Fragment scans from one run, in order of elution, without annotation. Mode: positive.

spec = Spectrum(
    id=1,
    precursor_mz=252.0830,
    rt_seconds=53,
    mz=[234.9507,216.9403,137.0470,198.9282,136.0649,236.9470,235.9493,217.9393,162.0774,84.0825,199.9311,160.0562,152.9516],
    y=[1000,311,263,256,81,81,80,68,56,44,41,40,40]
)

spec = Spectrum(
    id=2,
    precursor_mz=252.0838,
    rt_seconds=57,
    mz=[234.9520,137.0460,136.0612,216.9373,198.9313,235.9514,221.9237,217.9393,252.0849,149.0710,161.0714,161.0571,174.9841],
    y=[1000,449,403,384,231,107,80,74,73,64,60,52,45]
)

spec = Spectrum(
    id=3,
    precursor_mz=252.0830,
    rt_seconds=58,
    mz=[234.9512,216.9397,137.0451,198.9301,136.0633,235.9477,217.9420,236.9530,120.0816,119.0364,161.0705,199.9280,150.0572,200.9266],
    y=[1000,295,291,179,170,110,62,62,57,50,47,47,46,36]
)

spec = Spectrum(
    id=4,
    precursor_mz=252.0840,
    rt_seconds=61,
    mz=[234.9509,137.0461,216.9407,198.9301,136.0608,235.9478,118.0669,199.9271,236.9515,103.0549,168.9257],
    y=[1000,394,320,271,168,100,76,43,38,37,37]
)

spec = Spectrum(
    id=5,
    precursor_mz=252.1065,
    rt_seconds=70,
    mz=[234.9512,137.0448,216.9400,198.9312,136.0596,235.9510,236.9481,217.9442,168.9259,118.0654,149.0739,161.0704,176.0405,199.9268],
    y=[1000,312,310,242,156,122,64,63,52,44,42,41,38,37]
)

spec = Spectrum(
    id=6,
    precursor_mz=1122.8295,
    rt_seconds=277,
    mz=[159.0919,203.0806,387.2013,86.0981,160.0954,142.0640,967.2954,781.2090,281.1228,665.3077,451.1933,406.2066,713.8339,368.1560],
    y=[1000,472,156,140,122,110,108,92,88,87,87,84,79,78]
)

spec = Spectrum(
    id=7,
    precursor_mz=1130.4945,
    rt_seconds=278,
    mz=[159.0921,203.0805,86.0983,1062.8010,1063.1305,1068.4590,1068.1293,1063.4620,665.3060,286.1523,142.0666,1062.4596,674.3186,1067.7883],
    y=[1000,508,199,182,150,134,121,110,101,94,94,92,91,89]
)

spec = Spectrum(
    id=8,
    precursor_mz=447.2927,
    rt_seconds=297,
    mz=[447.2925,285.1826,110.0708,156.0783,187.1509,445.2759,95.0877,428.8539,132.1037],
    y=[1000,29,25,22,21,20,19,18,18]
)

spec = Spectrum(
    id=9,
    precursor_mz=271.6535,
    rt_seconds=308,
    mz=[269.0813,270.0845,213.0899,226.0623,254.0571,253.0484,237.0515,197.0590,118.0424,198.0653,225.0545,255.0590,227.0660,214.0961],
    y=[1000,385,366,349,347,232,212,209,115,113,108,94,78,71]
)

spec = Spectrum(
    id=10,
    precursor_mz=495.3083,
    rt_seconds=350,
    mz=[495.3089,333.2400,123.0442,389.8435,85.0287,144.1015,493.2836,151.0782],
    y=[1000,145,105,84,61,58,55,53]
)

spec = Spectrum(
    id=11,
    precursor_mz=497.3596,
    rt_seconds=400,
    mz=[495.3092,497.3622,457.3657,135.1167,121.1024,189.1647,133.1047,161.1346,439.3545,149.1355],
    y=[1000,835,74,68,59,59,50,50,47,45]
)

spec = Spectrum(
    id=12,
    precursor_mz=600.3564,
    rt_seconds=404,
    mz=[577.3422,578.3423,595.3493,575.2949,559.3352,579.3449,597.3784,577.2200,547.2856,565.3175,560.3296,557.2874,596.3530,481.2948],
    y=[1000,346,209,112,90,62,55,45,40,38,31,31,28,28]
)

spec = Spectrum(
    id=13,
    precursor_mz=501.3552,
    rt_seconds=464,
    mz=[501.3554,499.3273,499.3810,498.3383,487.8524],
    y=[1000,213,154,52,44]
)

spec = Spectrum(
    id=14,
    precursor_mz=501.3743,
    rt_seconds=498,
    mz=[501.3747,499.3395,372.2123,463.3229,484.3045,481.3295,337.2077],
    y=[1000,715,67,61,40,27,24]
)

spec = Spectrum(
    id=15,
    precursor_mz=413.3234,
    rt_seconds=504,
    mz=[413.3232,147.1183,121.1019,175.1474,149.1314,135.1172,191.1815,163.1479,217.1940,189.1661,133.1015,187.1478,109.1008,161.1321],
    y=[1000,107,103,79,75,67,55,52,48,46,45,45,42,42]
)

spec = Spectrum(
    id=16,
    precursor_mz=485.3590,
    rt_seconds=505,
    mz=[485.3622,483.3779],
    y=[1000,170]
)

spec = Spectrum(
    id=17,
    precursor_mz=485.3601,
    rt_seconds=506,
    mz=[485.3607,483.3752,187.0377,482.3814],
    y=[1000,136,37,36]
)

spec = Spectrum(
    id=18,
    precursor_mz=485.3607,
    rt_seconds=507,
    mz=[485.3614,483.3875],
    y=[1000,108]
)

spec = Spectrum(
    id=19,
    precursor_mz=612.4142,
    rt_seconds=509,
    mz=[612.4166,539.2417,540.2465,609.2835,283.2634,479.2506,609.3681,609.4043],
    y=[1000,225,75,69,55,52,35,35]
)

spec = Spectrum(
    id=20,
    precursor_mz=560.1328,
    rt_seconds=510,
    mz=[560.1324,358.0698,301.0587,223.0644,225.0580,224.0640,302.0592,227.0435,357.0690,226.0570,287.0091,356.0725,288.0036,286.0095],
    y=[1000,159,148,136,129,126,126,120,113,97,96,87,78,76]
)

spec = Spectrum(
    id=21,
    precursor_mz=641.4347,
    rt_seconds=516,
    mz=[641.4360,117.0907,639.4409,175.1317,621.4202],
    y=[1000,47,24,21,20]
)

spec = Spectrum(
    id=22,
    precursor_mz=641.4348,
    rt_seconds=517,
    mz=[641.4373,639.4211,131.0719],
    y=[1000,40,25]
)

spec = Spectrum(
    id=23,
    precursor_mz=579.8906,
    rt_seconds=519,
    mz=[87.0451,577.3661,559.3616],
    y=[1000,596,471]
)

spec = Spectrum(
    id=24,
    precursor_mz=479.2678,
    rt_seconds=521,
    mz=[479.2658,447.2290,156.9626,477.3497,448.2223],
    y=[1000,101,83,65,54]
)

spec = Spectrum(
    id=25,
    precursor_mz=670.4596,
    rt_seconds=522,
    mz=[670.4567,233.1743,507.4391,175.1355,117.0912,99.0806,215.1442,389.2549,313.1992,356.0703],
    y=[1000,26,23,23,20,19,18,18,17,17]
)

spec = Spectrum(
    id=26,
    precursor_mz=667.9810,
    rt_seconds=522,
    mz=[117.0900,175.1316,665.4340,233.1752,665.3779],
    y=[1000,745,710,704,572]
)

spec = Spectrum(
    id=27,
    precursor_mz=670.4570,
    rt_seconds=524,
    mz=[670.4589,175.1333,563.3770,667.4457],
    y=[1000,30,28,21]
)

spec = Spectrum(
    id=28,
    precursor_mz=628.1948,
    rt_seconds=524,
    mz=[355.0701,223.0633,299.0616,356.0698,285.0091,371.1018,359.0286,225.0433,357.0677,281.0505,224.0642,300.0620,429.0881,286.0092],
    y=[1000,632,480,351,331,254,220,217,213,165,130,129,101,93]
)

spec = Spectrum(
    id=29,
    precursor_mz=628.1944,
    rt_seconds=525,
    mz=[355.0699,223.0630,299.0616,285.0095,356.0706,225.0431,371.1007,359.0291,357.0689,281.0497,266.9980,224.0637,300.0632,286.0093],
    y=[1000,597,494,387,338,241,222,210,192,149,123,119,116,107]
)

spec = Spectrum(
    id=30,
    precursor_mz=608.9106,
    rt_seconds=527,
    mz=[607.2936,605.4743,355.0695,606.4771,87.0450,588.8882,307.2245,547.2840,605.4056,285.0138,606.4077,266.9964,359.0298,356.0695],
    y=[1000,472,387,341,339,209,194,182,181,179,158,157,153,146]
)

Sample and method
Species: Mus musculus
Acquired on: maXis
Study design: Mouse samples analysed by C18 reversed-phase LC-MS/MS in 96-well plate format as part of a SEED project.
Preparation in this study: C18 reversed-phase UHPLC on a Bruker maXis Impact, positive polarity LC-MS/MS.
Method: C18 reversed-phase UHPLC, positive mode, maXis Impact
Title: SEED - select analysis files
